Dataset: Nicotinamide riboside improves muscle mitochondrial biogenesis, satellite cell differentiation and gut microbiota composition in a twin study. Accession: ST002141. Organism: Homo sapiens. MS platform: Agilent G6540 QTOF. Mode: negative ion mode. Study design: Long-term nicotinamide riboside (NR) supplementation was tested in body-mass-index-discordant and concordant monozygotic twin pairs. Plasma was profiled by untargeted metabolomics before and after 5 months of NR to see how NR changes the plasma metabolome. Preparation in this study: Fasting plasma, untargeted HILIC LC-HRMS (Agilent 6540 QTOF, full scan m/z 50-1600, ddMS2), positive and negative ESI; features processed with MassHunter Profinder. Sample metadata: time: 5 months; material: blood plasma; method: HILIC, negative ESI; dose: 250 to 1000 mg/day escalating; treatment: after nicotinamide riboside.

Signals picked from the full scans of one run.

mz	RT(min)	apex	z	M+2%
334.990	11.24	1.1e3	-	-
875.010	11.24	1.1e3	-	-
680.993	11.24	1.0e3	-	-
291.005	11.24	1.0e3	-	-
349.000	11.24	9.7e2	-	-
837.001	11.24	9.2e2	-	-
937.008	11.24	8.5e2	-	-
236.982	11.24	8.5e2	-	-
640.999	11.25	1.2e3	-	-
581.002	11.25	1.1e3	-	-
743.003	11.25	1.1e3	-	-
594.991	11.25	1.0e3	-	-
286.994	11.25	9.9e2	-	-
871.010	11.25	9.8e2	-	-
286.977	11.25	9.3e2	-	-
835.007	11.25	8.5e2	-	-
863.008	11.25	8.1e2	-	-
651.005	11.26	1.2e3	-	-
644.998	11.26	1.2e3	-	-
612.999	11.26	1.2e3	-	-
412.995	11.26	1.1e3	-	-
272.998	11.26	1.1e3	-	-
833.003	11.26	1.0e3	-	-
845.004	11.26	9.9e2	-	-
382.998	11.27	1.2e3	-	-
655.001	11.27	1.2e3	-	-
719.002	11.27	1.1e3	-	-
558.993	11.27	1.1e3	-	-
747.005	11.27	1.0e3	-	-
304.988	11.27	1.0e3	-	-
765.003	11.27	9.8e2	-	-
925.007	11.27	9.6e2	-	-
216.994	11.27	8.3e2	-	-
807.008	11.28	1.2e3	-	-
404.996	11.28	1.1e3	-	-
652.998	11.28	1.0e3	-	-
843.005	11.28	9.7e2	-	-
799.001	11.28	9.6e2	-	-
793.008	11.28	9.5e2	-	-
252.988	11.28	9.4e2	-	-
857.001	11.28	7.9e2	-	-
520.992	11.29	1.1e3	-	-
693.002	11.29	1.1e3	-	-
709.002	11.29	9.8e2	-	-
1007.009	11.29	8.3e2	-	-
328.988	11.29	8.1e2	-	-
406.996	11.30	1.3e3	-	-
259.001	11.30	1.2e3	-	-
560.997	11.30	1.1e3	-	-
622.996	11.30	1.1e3	-	-
821.005	11.30	1.1e3	-	-
354.997	11.30	1.1e3	-	-
284.998	11.30	9.8e2	-	-
274.995	11.30	9.6e2	-	-
598.997	11.32	1.2e3	-	-
312.992	11.32	1.0e3	-	-
1003.010	11.32	8.3e2	-	-
246.992	11.32	8.0e2	-	-
463.001	11.33	1.2e3	-	-
426.990	11.33	1.2e3	-	-
665.002	11.33	1.1e3	-	-
713.004	11.33	1.0e3	-	-
281.005	11.33	1.0e3	-	-
869.007	11.33	9.2e2	-	-
853.000	11.33	8.5e2	-	-
415.001	11.34	1.2e3	-	-
573.000	11.34	1.2e3	-	-
723.002	11.34	1.1e3	-	-
610.999	11.34	1.0e3	-	-
703.001	11.34	1.0e3	-	-
749.002	11.34	9.8e2	-	-
855.006	11.34	9.1e2	-	-
634.999	11.35	1.2e3	-	-
809.003	11.35	1.0e3	-	-
783.004	11.35	9.4e2	-	-
192.991	11.35	8.9e2	-	-
733.010	11.35	8.8e2	-	-
346.994	11.36	1.2e3	-	-
508.995	11.36	1.2e3	-	-
462.995	11.36	1.1e3	-	-
352.994	11.36	1.1e3	-	-
791.006	11.36	9.3e2	-	-
176.998	11.36	8.5e2	-	-
813.004	11.37	1.1e3	-	-
322.999	11.37	1.0e3	-	-
642.996	11.37	1.0e3	-	-
635.006	11.37	9.4e2	-	-
751.001	11.37	9.0e2	-	-
266.990	11.37	8.5e2	-	-
1009.008	11.37	7.9e2	-	-
416.998	11.38	1.2e3	-	-
478.999	11.38	1.1e3	-	-
959.013	11.38	1.1e3	-	-
870.999	11.38	9.3e2	-	-
518.992	11.38	9.2e2	-	-
528.997	11.39	1.2e3	-	-
494.995	11.39	1.2e3	-	-
727.004	11.39	1.1e3	-	-
310.996	11.39	1.1e3	-	-
825.004	11.39	1.0e3	-	-
